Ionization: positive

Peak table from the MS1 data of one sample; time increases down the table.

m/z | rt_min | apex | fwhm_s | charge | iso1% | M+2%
243.894 | 12.76 | 2.3e1 | 6 | - | - | -
101.508 | 12.76 | 1.0e1 | 5 | - | - | -
110.948 | 12.76 | 4.1e0 | 5 | - | - | -
113.518 | 12.76 | 3.0e0 | 10 | - | - | -
140.995 | 12.77 | 2.5e1 | 6 | - | - | -
474.359 | 12.78 | 4.1e0 | 6 | - | - | -
340.355 | 12.79 | 3.8e1 | 5 | - | - | -
244.882 | 12.79 | 3.4e0 | 5 | - | - | -
117.962 | 12.80 | 1.6e1 | 4 | - | - | -
138.977 | 12.80 | 1.3e1 | 6 | - | - | -
469.387 | 12.80 | 5.1e0 | 4 | - | - | -
114.017 | 12.81 | 1.3e1 | 4 | - | - | -
451.374 | 12.81 | 7.1e0 | 4 | - | - | -
337.274 | 12.82 | 3.8e1 | 5 | - | - | -
243.889 | 12.82 | 2.1e1 | 5 | - | - | -
101.075 | 12.82 | 1.7e1 | 10 | - | - | -
565.202 | 12.82 | 5.5e0 | 4 | - | - | -
340.359 | 12.83 | 3.7e1 | 3 | - | - | -
223.995 | 12.83 | 2.0e1 | 5 | - | - | -
496.399 | 12.83 | 4.1e0 | 3 | - | - | -
430.322 | 12.84 | 9.1e0 | 5 | - | - | -
102.093 | 12.84 | 7.1e0 | 3 | - | - | -
130.968 | 12.84 | 5.1e0 | 5 | - | - | -
110.518 | 12.84 | 5.1e0 | 3 | - | - | -
128.956 | 12.85 | 1.5e1 | 6 | - | - | -
102.133 | 12.85 | 9.1e0 | 4 | - | - | -
153.962 | 12.85 | 8.1e0 | 3 | - | - | -
182.965 | 12.87 | 3.7e1 | 9 | - | - | -
165.985 | 12.87 | 1.8e1 | 5 | - | - | -
363.314 | 12.87 | 1.7e1 | 5 | - | - | -
142.992 | 12.87 | 1.1e1 | 6 | - | - | -
149.956 | 12.87 | 9.1e0 | 2 | - | - | -
113.017 | 12.88 | 2.6e1 | 18 | - | - | -
101.009 | 12.88 | 9.1e0 | 12 | - | - | -
112.346 | 12.88 | 3.0e0 | 3 | - | - | -
385.299 | 12.89 | 2.3e1 | 15 | - | - | -
138.984 | 12.89 | 7.1e0 | 4 | - | - | -
113.966 | 12.90 | 3.2e1 | 27 | - | - | -
468.393 | 12.91 | 6.1e0 | 4 | - | - | -
160.974 | 12.91 | 4.1e0 | 7 | - | - | -
